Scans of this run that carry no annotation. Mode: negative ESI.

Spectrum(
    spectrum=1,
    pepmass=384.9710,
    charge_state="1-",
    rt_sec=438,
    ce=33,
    x=[122.1049, 168.0007, 168.9893, 201.0714, 202.0788, 203.0866],
    i=[4, 3, 32, 11, 100, 51]
)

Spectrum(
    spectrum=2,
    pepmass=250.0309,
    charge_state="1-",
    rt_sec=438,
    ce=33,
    x=[85.0296, 100.0398, 168.0276, 201.0715, 202.0788, 203.0862, 250.0307],
    i=[5, 11, 100, 4, 45, 27, 39]
)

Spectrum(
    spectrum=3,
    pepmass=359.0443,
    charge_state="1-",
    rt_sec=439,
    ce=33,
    x=[100.0405, 140.0331, 142.0485, 168.0279, 202.0788, 203.0869, 341.0340, 359.0446],
    i=[13, 3, 1, 58, 13, 7, 1, 100]
)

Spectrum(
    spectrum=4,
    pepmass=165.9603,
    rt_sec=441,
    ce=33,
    x=[84.9388, 110.9546, 122.0334, 165.9602],
    i=[49, 30, 30, 100]
)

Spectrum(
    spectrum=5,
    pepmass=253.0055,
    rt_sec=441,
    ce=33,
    x=[61.9884, 100.0407, 106.9949, 168.0274, 201.0711, 202.0565, 202.0788, 203.0871, 209.1557, 253.0058],
    i=[97, 4, 3, 13, 9, 3, 100, 46, 11, 28]
)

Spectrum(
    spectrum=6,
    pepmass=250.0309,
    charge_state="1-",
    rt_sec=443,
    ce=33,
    x=[100.0405, 140.0332, 168.0279, 201.0710, 202.0542, 202.0788, 203.0871, 250.0311],
    i=[13, 4, 100, 6, 2, 64, 32, 40]
)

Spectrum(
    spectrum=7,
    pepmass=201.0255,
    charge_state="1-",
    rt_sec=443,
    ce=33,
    x=[59.0138, 77.0768, 127.8998, 157.0360, 159.0148, 169.9673, 189.9427, 201.0253],
    i=[100, 2, 3, 5, 4, 2, 2, 60]
)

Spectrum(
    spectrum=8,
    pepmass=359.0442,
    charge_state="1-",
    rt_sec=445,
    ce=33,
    x=[74.9611, 100.0410, 149.1773, 168.0280, 201.0717, 202.0788, 202.1030, 203.0864, 315.1854, 359.0447],
    i=[3, 8, 3, 24, 10, 100, 3, 47, 3, 40]
)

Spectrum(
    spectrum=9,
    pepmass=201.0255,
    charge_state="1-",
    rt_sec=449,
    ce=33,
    x=[59.0138, 157.0361, 159.0159, 166.8361, 201.0255],
    i=[100, 3, 3, 2, 50]
)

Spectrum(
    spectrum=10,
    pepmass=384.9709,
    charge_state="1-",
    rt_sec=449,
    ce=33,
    x=[54.0816, 83.9716, 152.8572, 168.9889, 174.9014, 201.0736, 202.0786, 203.0856, 286.9757],
    i=[18, 12, 14, 99, 14, 13, 100, 53, 12]
)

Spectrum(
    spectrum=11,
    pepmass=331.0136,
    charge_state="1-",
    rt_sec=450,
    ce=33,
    x=[61.9887, 71.0140, 154.0125, 202.0776, 203.0864, 331.0135],
    i=[4, 10, 33, 17, 13, 100]
)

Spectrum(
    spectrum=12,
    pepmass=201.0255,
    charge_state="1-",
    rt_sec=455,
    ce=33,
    x=[59.0138, 157.0359, 159.0160, 201.0254],
    i=[100, 5, 3, 62]
)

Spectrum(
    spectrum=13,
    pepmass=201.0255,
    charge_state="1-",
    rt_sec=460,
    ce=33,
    x=[54.6592, 59.0138, 90.4968, 157.0353, 169.3098, 201.0254],
    i=[2, 100, 2, 3, 2, 57]
)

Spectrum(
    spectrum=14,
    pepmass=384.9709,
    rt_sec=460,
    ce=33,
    x=[168.9892, 202.0783, 203.0859, 214.7588, 274.7488],
    i=[100, 24, 17, 12, 14]
)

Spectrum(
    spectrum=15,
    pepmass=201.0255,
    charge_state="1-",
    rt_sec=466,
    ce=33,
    x=[52.3880, 59.0138, 60.7698, 61.4332, 62.8011, 71.4479, 74.3048, 114.6505, 159.0151, 201.0253],
    i=[2, 100, 2, 2, 2, 2, 2, 2, 4, 59]
)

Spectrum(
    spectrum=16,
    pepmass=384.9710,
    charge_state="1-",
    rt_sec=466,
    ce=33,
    x=[61.9882, 90.8838, 113.9407, 168.9889, 202.0791],
    i=[19, 13, 16, 100, 18]
)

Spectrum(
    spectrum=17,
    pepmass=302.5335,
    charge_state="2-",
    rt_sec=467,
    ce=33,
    x=[78.9591, 111.0200, 158.9255, 201.0716, 202.0788, 203.0866, 282.0393, 302.5340, 494.0478, 563.0698],
    i=[7, 9, 3, 11, 100, 62, 3, 4, 3, 3]
)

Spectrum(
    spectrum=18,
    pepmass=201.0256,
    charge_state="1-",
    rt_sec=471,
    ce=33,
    x=[59.0138, 61.0771, 78.9595, 157.0358, 159.0150, 201.0253],
    i=[100, 2, 2, 8, 6, 67]
)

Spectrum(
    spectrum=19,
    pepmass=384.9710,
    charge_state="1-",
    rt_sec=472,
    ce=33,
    x=[164.0460, 168.9894, 201.0714, 202.0544, 202.0788, 202.1037, 203.0868, 254.3110, 271.0488],
    i=[2, 20, 9, 3, 100, 3, 53, 2, 2]
)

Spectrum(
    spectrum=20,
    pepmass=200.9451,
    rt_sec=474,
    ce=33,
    x=[59.0139, 99.9253, 116.9290, 118.9419, 156.9598, 157.0358, 159.0149, 200.9450],
    i=[100, 3, 7, 7, 5, 3, 3, 23]
)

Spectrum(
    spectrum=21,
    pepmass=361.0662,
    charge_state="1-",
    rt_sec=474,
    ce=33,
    x=[59.0139, 78.9590, 96.9696, 134.0481, 201.0708, 202.0788, 203.0863, 330.1184, 355.1232, 361.0663],
    i=[4, 33, 90, 7, 11, 100, 52, 4, 4, 30]
)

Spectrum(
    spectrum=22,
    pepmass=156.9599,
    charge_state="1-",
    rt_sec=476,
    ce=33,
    x=[59.0138, 65.0307, 76.9703, 85.9053, 99.9258, 112.9226, 114.9344, 119.1095, 131.0028, 156.9590],
    i=[100, 3, 7, 3, 30, 26, 4, 3, 3, 13]
)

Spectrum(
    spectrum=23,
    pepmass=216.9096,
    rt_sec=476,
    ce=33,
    x=[59.0137, 78.9589, 96.9599, 132.0301, 132.9820, 174.9921, 202.0788, 203.0856, 216.9091],
    i=[100, 8, 80, 2, 2, 30, 9, 5, 13]
)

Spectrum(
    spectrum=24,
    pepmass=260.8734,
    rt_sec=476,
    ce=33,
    x=[78.9678, 91.8705, 118.9421, 127.9430, 134.1012, 201.0714, 202.0788, 203.0863, 210.1985, 260.8732],
    i=[4, 4, 61, 4, 4, 6, 57, 34, 4, 100]
)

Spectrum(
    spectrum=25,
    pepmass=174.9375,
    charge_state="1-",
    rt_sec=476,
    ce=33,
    x=[59.0139, 132.9824, 156.9446, 174.9377],
    i=[100, 35, 41, 57]
)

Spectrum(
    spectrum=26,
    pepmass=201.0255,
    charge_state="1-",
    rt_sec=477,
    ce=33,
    x=[59.0139, 118.9424, 157.0358, 159.0156, 201.0256],
    i=[100, 6, 4, 3, 45]
)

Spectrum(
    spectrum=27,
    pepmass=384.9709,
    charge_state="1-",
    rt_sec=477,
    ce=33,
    x=[87.9031, 168.9891, 201.0720, 202.0788, 203.0859],
    i=[6, 57, 9, 100, 58]
)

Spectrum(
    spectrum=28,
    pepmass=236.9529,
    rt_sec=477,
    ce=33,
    x=[59.0141, 116.9288, 126.9348, 201.0718, 202.0788, 203.0869, 236.9536],
    i=[14, 100, 4, 5, 54, 25, 10]
)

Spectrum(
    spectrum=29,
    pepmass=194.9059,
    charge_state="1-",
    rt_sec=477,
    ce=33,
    x=[50.1792, 52.2516, 154.9477, 178.8943, 178.9839],
    i=[8, 8, 20, 10, 100]
)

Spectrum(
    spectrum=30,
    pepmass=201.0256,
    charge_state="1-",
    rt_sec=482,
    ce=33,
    x=[59.0138, 66.8986, 78.9592, 99.9257, 116.9286, 156.9596, 157.0355, 159.0152, 201.0252],
    i=[100, 2, 5, 4, 7, 4, 4, 5, 57]
)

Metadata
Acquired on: Thermo Orbitrap Exploris 120
Run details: run type: pooled QC; chromatography: HILIC; ACQUITY UPLC BEH Amide (150 x 2.1 mm, 1.7 μm); material: Colon
Project: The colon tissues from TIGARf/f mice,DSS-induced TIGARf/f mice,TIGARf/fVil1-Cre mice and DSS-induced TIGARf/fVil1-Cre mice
